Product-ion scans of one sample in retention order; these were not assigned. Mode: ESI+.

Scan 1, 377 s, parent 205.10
205.1012 (65), 159.1239 (23), 159.0954 (23), 146.0619 (33), 132.0789 (100), 130.9197 (41), 130.0638 (10), 119.0692 (20), 91.0553 (52), 84.0104 (33)

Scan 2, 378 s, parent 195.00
177.0538 (100), 165.0632 (11), 163.0779 (21), 149.0594 (33), 145.0291 (44), 136.0521 (16), 134.0333 (16), 132.9011 (8), 123.0442 (2), 117.0722 (5), 117.0346 (39), 111.0405 (7), 105.0366 (5), 93.0739 (9), 89.0397 (31), 78.0452 (2)

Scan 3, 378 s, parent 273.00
185.0583 (100), 138.0930 (86)

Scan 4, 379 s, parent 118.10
89.9376 (17), 76.9311 (12), 72.9366 (79), 72.0759 (3), 71.9279 (31), 59.0733 (29), 58.0646 (100), 55.9341 (19)

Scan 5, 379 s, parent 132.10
132.0983 (9), 130.0744 (5), 130.0640 (23), 117.0604 (17), 115.0534 (27), 113.9635 (11), 105.0708 (8), 103.0583 (12), 103.0509 (3), 90.9011 (100), 90.0523 (5), 90.0463 (8), 89.9401 (31), 86.0937 (2), 77.0399 (27), 73.9373 (56), 72.9350 (48), 72.9259 (9), 71.9290 (19), 62.9303 (32), 55.9341 (21)

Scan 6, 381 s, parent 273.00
255.0603 (28), 237.1129 (14), 214.9986 (78), 196.9885 (100), 188.0232 (12), 179.0692 (48), 171.0042 (93), 168.8685 (35), 148.9819 (11), 147.9825 (32), 82.9501 (32)

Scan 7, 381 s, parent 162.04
144.0751 (10), 144.0464 (19), 134.0678 (29), 116.0744 (4), 116.0680 (13), 91.0504 (4), 73.0290 (100), 70.0654 (14)

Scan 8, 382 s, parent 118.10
99.9699 (1), 91.0508 (4), 89.9378 (21), 76.9334 (3), 72.9363 (73), 71.9288 (24), 59.9307 (4), 59.0721 (33), 58.0648 (100), 57.9363 (2), 57.8885 (2), 56.9404 (4), 56.0484 (3), 55.9351 (13)

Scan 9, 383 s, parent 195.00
177.0829 (69), 163.0734 (100), 107.0496 (36), 105.0697 (71)

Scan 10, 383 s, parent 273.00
255.0223 (12), 254.8664 (6), 229.0394 (8), 214.9993 (80), 211.0349 (10), 199.0009 (6), 196.9865 (100), 184.9833 (9), 178.9761 (9), 176.9705 (5), 171.0056 (24), 170.0032 (5), 168.9912 (11), 152.9982 (31), 148.9775 (6), 142.0025 (5), 140.9967 (4), 126.9824 (5), 125.0029 (19), 120.9737 (44), 112.9667 (7), 55.9368 (8)

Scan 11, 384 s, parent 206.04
192.9944 (17), 179.0902 (22), 162.9743 (6), 160.0897 (38), 159.0865 (4), 133.0833 (100), 132.0829 (24), 132.0754 (21), 132.0524 (18), 131.0668 (53), 130.0657 (7), 120.0774 (18), 119.0680 (25), 118.0601 (18), 117.0563 (8), 116.0564 (10), 106.0748 (3), 104.0610 (15), 104.0536 (4), 79.0525 (7), 78.0410 (9), 77.0373 (11)

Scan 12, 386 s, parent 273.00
215.0040 (55), 213.8065 (22), 205.0773 (61), 196.9901 (100), 196.9185 (14), 176.9742 (7), 171.0014 (20), 168.8633 (19), 152.9971 (65), 142.0085 (18), 141.9702 (24), 128.9922 (6), 120.9751 (88), 70.9568 (8)

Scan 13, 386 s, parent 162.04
132.0829 (2), 120.0806 (100), 116.0711 (5), 103.0527 (29), 93.0710 (3), 91.0555 (6), 77.0391 (16), 73.0274 (24), 70.0684 (1), 70.0608 (2), 51.0233 (2)

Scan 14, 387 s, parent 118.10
100.9352 (6), 89.9395 (20), 76.9330 (7), 72.9368 (56), 71.9295 (30), 59.0732 (23), 58.9268 (1), 58.0648 (100), 56.9402 (9), 55.9449 (3), 55.9334 (23)

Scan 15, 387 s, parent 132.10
117.0553 (5), 115.0528 (19), 105.0668 (5), 103.9539 (8), 90.9411 (11), 90.9346 (2), 90.9023 (100), 90.0464 (19), 89.9459 (7), 89.9401 (4), 86.0997 (12), 77.0364 (4), 73.9375 (47), 72.9324 (28), 71.9285 (24), 62.9288 (19), 55.9403 (4)

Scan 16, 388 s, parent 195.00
177.0989 (100), 177.0782 (29), 150.0434 (39), 149.0974 (13), 147.0448 (13), 136.0462 (25), 131.0693 (25), 93.0663 (10), 91.0540 (15)

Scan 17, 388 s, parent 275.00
129.0843 (100)

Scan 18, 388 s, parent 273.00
255.1607 (41), 205.0758 (37), 164.8753 (100)

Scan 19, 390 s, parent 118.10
91.0592 (7), 91.0528 (15), 89.9403 (14), 76.9244 (2), 72.9364 (59), 71.9288 (29), 65.0397 (4), 61.9299 (1), 59.0732 (26), 58.0647 (100), 57.9331 (5), 55.9338 (18)

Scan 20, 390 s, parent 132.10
130.0598 (23), 117.0645 (16), 115.0554 (15), 113.9584 (6), 105.0640 (12), 104.0457 (3), 90.9488 (3), 90.9388 (17), 90.9012 (100), 89.9418 (11), 86.0958 (13), 73.9418 (10), 73.9373 (28), 72.9381 (46), 72.9288 (42), 71.9296 (43), 62.9287 (38), 55.9327 (21)

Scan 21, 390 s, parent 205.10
188.0658 (5), 187.0395 (3), 175.1153 (3), 159.1150 (6), 149.0212 (2), 146.0573 (6), 132.0850 (6), 132.0767 (5), 131.0759 (4), 130.0646 (100), 128.0500 (5), 118.0660 (1), 117.0584 (2), 115.0621 (2), 103.0512 (4), 91.0559 (8), 79.0522 (2), 78.0408 (1), 77.0373 (4)

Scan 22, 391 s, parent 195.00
177.1404 (27), 177.0606 (41), 163.0782 (100), 152.0699 (13), 149.0708 (88), 107.0906 (53), 77.0408 (9), 55.0162 (15)

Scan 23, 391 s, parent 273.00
255.1046 (18), 245.0976 (41), 214.9955 (100), 198.0978 (16), 196.9892 (58), 184.9892 (15), 170.9968 (37), 170.0006 (15), 153.0116 (7), 152.9978 (28), 148.9683 (37), 131.0791 (9), 123.0809 (17), 123.0457 (12), 120.9739 (35), 117.0684 (12), 107.0500 (12), 72.9366 (10)

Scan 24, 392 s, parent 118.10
89.9380 (17), 72.9360 (66), 71.9285 (33), 59.0732 (29), 58.0646 (100), 58.0025 (2), 57.8934 (6), 56.9468 (3), 55.9334 (19)

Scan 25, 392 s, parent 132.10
117.0615 (15), 113.9539 (3), 90.9389 (21), 90.9024 (100), 89.9460 (3), 89.9342 (12), 77.0396 (7), 73.9377 (15), 72.9343 (36), 71.9383 (7), 71.9278 (14), 62.9286 (20), 56.9319 (4), 55.9349 (16), 51.0234 (2)

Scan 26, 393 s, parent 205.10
205.0972 (13), 188.0751 (36), 159.0962 (6), 159.0879 (44), 149.0209 (59), 142.0557 (5), 132.0814 (77), 130.9233 (15), 130.0644 (100), 128.0561 (15), 118.0646 (29), 115.0550 (5), 91.0539 (4)

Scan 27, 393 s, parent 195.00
163.0842 (100), 136.0469 (48), 77.0365 (16), 55.0536 (31)

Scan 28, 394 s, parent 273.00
214.9996 (71), 196.9871 (100), 185.9918 (10), 184.9845 (5), 178.9756 (10), 171.0051 (40), 170.9682 (2), 152.9971 (15), 150.9831 (5), 148.9666 (20), 138.9845 (9), 125.0037 (4), 123.9960 (6), 120.9731 (28), 114.9779 (12), 112.9676 (2), 98.9508 (5), 96.9755 (14), 56.9411 (6), 55.9346 (1)

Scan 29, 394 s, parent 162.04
116.0688 (58), 116.0457 (7), 73.0280 (100), 70.0664 (11)

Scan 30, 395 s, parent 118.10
98.9563 (3), 91.0510 (3), 89.9415 (11), 76.9386 (2), 76.9316 (5), 72.9360 (66), 72.0825 (7), 71.9272 (35), 63.9251 (2), 59.9326 (1), 59.0712 (26), 58.0647 (100), 55.9311 (11)

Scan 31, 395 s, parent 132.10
113.9552 (2), 90.9391 (23), 90.9015 (100), 89.9385 (16), 89.9171 (4), 77.0377 (3), 73.9360 (11), 72.9332 (26), 72.0405 (6), 71.9264 (6), 62.9271 (17), 56.9350 (6), 55.9330 (12)

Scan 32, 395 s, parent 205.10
189.9618 (6), 188.0683 (82), 161.0767 (18), 146.0589 (100), 143.0715 (8), 142.0634 (44), 135.0986 (5), 132.0809 (27), 131.0919 (21), 130.0661 (47), 121.0317 (20), 119.0760 (5), 118.0659 (95), 117.0684 (15), 117.0606 (15), 115.0514 (30), 103.0588 (14), 91.0537 (13), 82.0188 (4)

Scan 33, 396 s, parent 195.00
177.0858 (5), 177.0519 (100), 163.0780 (23), 162.0357 (5), 151.8652 (4), 149.0560 (41), 145.0276 (75), 136.0462 (4), 134.0352 (31), 121.1039 (6), 117.0337 (45), 106.0392 (5), 91.0605 (5), 89.0377 (56), 78.0473 (19), 77.0383 (2), 63.0223 (5), 51.0233 (1)

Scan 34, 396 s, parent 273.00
255.0638 (100), 196.9895 (59), 183.0325 (42), 181.0172 (84), 144.0773 (50), 128.9822 (36), 115.0371 (67), 55.9356 (47)

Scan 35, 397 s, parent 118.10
91.0538 (3), 89.9383 (15), 72.9365 (83), 71.9281 (22), 59.0724 (25), 58.0641 (100), 57.8894 (4), 56.9414 (3), 55.9333 (19), 55.0518 (2)

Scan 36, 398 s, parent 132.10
117.0530 (9), 113.9534 (12), 102.9543 (3), 90.9378 (19), 90.9026 (100), 89.9377 (13), 77.0408 (1), 73.9411 (10), 73.9356 (32), 72.9354 (43), 71.9273 (16), 62.9289 (19), 56.9321 (10), 55.9347 (3), 51.0228 (8)

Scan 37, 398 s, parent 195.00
177.1093 (13), 177.0961 (13), 177.0549 (100), 163.0747 (23), 151.1204 (25), 149.1062 (57), 149.0634 (12), 145.0355 (16), 145.0253 (70), 136.0449 (12), 135.0954 (12), 134.0339 (31), 131.0823 (19), 131.0499 (19), 117.0339 (70), 117.0253 (11), 105.0335 (17), 91.0554 (13), 89.0512 (9), 89.0378 (37), 78.0478 (19), 63.0240 (15)

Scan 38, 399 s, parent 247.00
229.0970 (34), 211.0844 (3), 205.0959 (34), 201.1011 (81), 188.0698 (94), 187.0863 (13), 184.0741 (3), 183.0891 (4), 170.0587 (17), 169.0745 (4), 160.0736 (4), 159.0908 (100), 158.0844 (2), 146.0590 (51), 144.0802 (12), 143.0721 (5), 142.0644 (14), 132.0802 (35), 130.0645 (37), 118.0643 (19), 117.0566 (6), 115.0530 (8)

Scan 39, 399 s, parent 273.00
255.1360 (97), 231.8370 (93), 214.0107 (30), 151.0753 (100), 131.0887 (47)

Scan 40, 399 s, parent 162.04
132.0847 (4), 118.0701 (4), 116.0708 (32), 115.9599 (4), 98.9604 (3), 73.0275 (100), 70.0630 (14)

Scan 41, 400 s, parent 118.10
89.9388 (8), 76.9329 (7), 72.9369 (59), 72.0796 (2), 71.9271 (23), 59.0728 (16), 58.0642 (100), 56.9425 (5), 56.0471 (4), 55.9342 (25)

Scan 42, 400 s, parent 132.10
117.0547 (6), 103.9522 (2), 90.9427 (17), 90.9030 (100), 89.9427 (3), 89.9351 (11), 86.0984 (3), 73.9374 (28), 72.9360 (30), 72.9287 (8), 71.9282 (11), 62.9287 (13), 56.9332 (8), 55.9330 (10)

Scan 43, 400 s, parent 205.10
188.0748 (50), 170.0568 (7), 159.0894 (19), 146.0614 (100), 144.0855 (7), 144.0803 (15), 143.0742 (36), 142.0683 (16), 132.0788 (20), 130.9273 (6), 130.0646 (31), 128.0649 (6), 127.0553 (5), 118.0627 (40), 117.0592 (9), 116.0565 (9), 115.0543 (39), 103.0590 (8), 91.0566 (8), 77.0359 (2)

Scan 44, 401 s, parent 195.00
177.0860 (38), 177.0588 (9), 163.0793 (100), 159.0812 (18), 152.0615 (40), 151.8654 (35), 149.1062 (52), 149.0905 (35), 149.0777 (17), 134.0835 (8), 117.0333 (8), 107.0519 (22), 93.0698 (27), 92.0588 (7), 91.0647 (7), 77.0470 (37)

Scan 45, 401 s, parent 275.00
185.9659 (12), 175.0769 (30), 174.0754 (100), 113.9392 (29)

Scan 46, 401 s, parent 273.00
255.0957 (9), 231.0663 (87), 213.0542 (100), 125.8842 (13)

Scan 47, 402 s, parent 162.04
144.0706 (18), 144.0510 (21), 134.0850 (2), 134.0690 (10), 118.0670 (57), 117.0560 (18), 116.0687 (46), 116.0450 (41), 91.0537 (16), 89.0355 (12), 73.0272 (100), 65.0404 (5)

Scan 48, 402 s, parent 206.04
115.0542 (63), 91.0532 (56), 73.0301 (100), 57.9348 (22)

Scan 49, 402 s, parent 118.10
91.0588 (3), 89.9406 (17), 76.9300 (2), 72.9366 (59), 72.0826 (1), 71.9278 (18), 65.0355 (2), 59.9292 (8), 59.0734 (32), 58.0638 (100), 57.9385 (5), 56.9439 (6), 55.9342 (17)

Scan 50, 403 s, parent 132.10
103.9557 (5), 90.9410 (4), 90.9034 (100), 89.9420 (7), 89.9353 (5), 86.0925 (2), 73.9366 (39), 72.9366 (26), 71.9293 (39), 62.9815 (17), 62.9287 (6), 55.9357 (10)

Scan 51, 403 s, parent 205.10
188.0621 (42), 149.0265 (9), 149.0176 (55), 146.0623 (27), 130.0685 (9), 118.0642 (100), 55.9325 (6)

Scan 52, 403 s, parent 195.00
177.0989 (27), 163.0728 (100), 152.9836 (16), 135.0810 (9), 133.0809 (12), 121.0779 (22), 108.9994 (40), 107.0519 (26), 95.0486 (5), 79.0554 (9), 77.0378 (27), 65.0372 (8)

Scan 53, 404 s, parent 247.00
229.1409 (12), 229.0779 (47), 205.0915 (45), 202.1461 (100), 201.1019 (22), 201.0899 (22), 188.0745 (32), 188.0638 (80), 163.9902 (10), 159.0905 (64), 155.0828 (19), 152.9876 (39), 146.0559 (28), 132.0829 (63)

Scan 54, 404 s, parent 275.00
273.0393 (18), 273.0268 (27), 257.0698 (38), 243.0105 (100), 229.0373 (22), 217.0299 (16), 215.0154 (5), 188.9658 (22), 175.0816 (19), 172.9734 (57), 168.9940 (35), 161.0141 (14), 160.9729 (14), 158.9933 (86), 152.9845 (59), 144.9801 (9), 140.9842 (65), 112.9855 (4), 110.9742 (8), 98.9731 (22), 55.0534 (8)

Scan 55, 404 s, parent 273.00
255.0363 (33), 255.0276 (55), 240.8848 (15), 225.0102 (6), 204.9770 (8), 186.9705 (100), 183.0055 (27), 159.0105 (30), 158.9745 (48), 156.9929 (6), 142.9770 (18), 141.9726 (5), 141.0031 (17), 138.9860 (11), 129.0001 (10), 124.9709 (6), 116.9256 (7), 114.9785 (7), 114.9467 (5), 102.9450 (6), 84.9718 (6), 72.9361 (18)

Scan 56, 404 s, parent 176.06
131.9207 (100)

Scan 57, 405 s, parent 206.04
194.0457 (18), 160.1019 (100), 133.0825 (30), 131.0717 (15), 115.0533 (42), 106.0639 (41), 73.0275 (45), 55.9324 (30)

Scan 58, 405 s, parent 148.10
102.0310 (100)

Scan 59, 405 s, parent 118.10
91.0558 (5), 89.9392 (16), 76.9231 (1), 72.9371 (61), 72.0841 (2), 71.9292 (17), 61.9270 (3), 59.9297 (1), 59.0714 (38), 58.0645 (100), 55.9327 (14)

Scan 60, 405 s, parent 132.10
103.9557 (12), 90.9807 (16), 90.9373 (22), 90.9033 (58), 89.9439 (41), 86.0944 (64), 73.9355 (30), 72.9350 (100), 71.9280 (29), 69.0694 (10), 62.9269 (9), 55.9350 (9)

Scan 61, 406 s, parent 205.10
186.9742 (25), 146.0557 (33), 132.0800 (100), 130.9283 (42), 118.0677 (20), 117.0568 (27), 55.9356 (5)

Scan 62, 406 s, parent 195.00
177.0538 (72), 171.0003 (35), 163.0741 (34), 152.9918 (100), 149.1038 (49), 149.0827 (82), 121.0589 (44), 117.0664 (58), 77.0395 (95)

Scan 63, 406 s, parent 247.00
229.0715 (59), 188.0687 (53), 159.0925 (37), 146.0590 (100), 105.0668 (20), 67.0537 (16)

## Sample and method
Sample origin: Mus musculus
Acquired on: ABI Sciex 5600 TripleTOF
Preparation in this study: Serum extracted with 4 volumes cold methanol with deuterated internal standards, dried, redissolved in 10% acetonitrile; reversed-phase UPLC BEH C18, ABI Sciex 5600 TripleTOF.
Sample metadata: treatment: none (chow diet); genotype: Ahr heterozygous (Ahr+/-); material: serum; chromatography: Reversed phase; ACQUITY UPLC BEH C18 (100 x 2.1mm,1.7um)
Project: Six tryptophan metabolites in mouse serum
